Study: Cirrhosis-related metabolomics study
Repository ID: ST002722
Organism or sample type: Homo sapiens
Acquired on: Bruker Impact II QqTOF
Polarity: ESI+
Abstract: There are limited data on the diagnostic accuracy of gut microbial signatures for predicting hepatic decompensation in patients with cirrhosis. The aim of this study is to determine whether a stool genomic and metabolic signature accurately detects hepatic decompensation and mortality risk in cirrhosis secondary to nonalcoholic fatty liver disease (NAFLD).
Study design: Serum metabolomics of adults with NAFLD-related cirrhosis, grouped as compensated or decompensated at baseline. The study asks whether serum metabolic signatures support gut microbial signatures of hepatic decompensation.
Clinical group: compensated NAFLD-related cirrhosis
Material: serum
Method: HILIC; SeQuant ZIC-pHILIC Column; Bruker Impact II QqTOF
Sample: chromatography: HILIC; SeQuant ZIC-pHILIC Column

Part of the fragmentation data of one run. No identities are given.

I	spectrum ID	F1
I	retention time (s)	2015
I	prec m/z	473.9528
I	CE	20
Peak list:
• m/z=473.958; intensity=1000
• m/z=464.957; intensity=676

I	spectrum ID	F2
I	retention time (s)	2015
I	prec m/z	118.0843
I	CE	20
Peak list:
• m/z=72.081; intensity=1000

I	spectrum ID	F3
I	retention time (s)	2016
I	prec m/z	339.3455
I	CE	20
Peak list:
• m/z=90.055; intensity=1000

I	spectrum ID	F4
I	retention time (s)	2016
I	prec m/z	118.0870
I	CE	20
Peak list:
• m/z=72.081; intensity=1000

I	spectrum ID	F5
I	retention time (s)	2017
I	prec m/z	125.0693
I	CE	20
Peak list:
• m/z=125.071; intensity=1000
• m/z=108.045; intensity=565

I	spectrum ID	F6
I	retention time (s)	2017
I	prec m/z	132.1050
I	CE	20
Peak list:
• m/z=86.097; intensity=1000
• m/z=89.072; intensity=215
• m/z=69.070; intensity=151

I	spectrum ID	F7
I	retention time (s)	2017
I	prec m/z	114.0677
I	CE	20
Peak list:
• m/z=70.066; intensity=1000
• m/z=114.066; intensity=876

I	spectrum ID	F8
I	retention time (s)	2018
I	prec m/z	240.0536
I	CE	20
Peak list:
• m/z=160.097; intensity=1000

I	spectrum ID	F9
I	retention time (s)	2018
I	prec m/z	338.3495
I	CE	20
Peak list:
• m/z=90.054; intensity=1000

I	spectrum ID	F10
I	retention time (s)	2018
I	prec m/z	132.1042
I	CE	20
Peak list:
• m/z=86.097; intensity=1000

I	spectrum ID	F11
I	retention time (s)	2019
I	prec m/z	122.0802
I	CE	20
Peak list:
• m/z=122.096; intensity=1000

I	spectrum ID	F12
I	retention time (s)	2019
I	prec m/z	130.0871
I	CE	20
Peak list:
• m/z=86.097; intensity=1000
• m/z=89.071; intensity=272
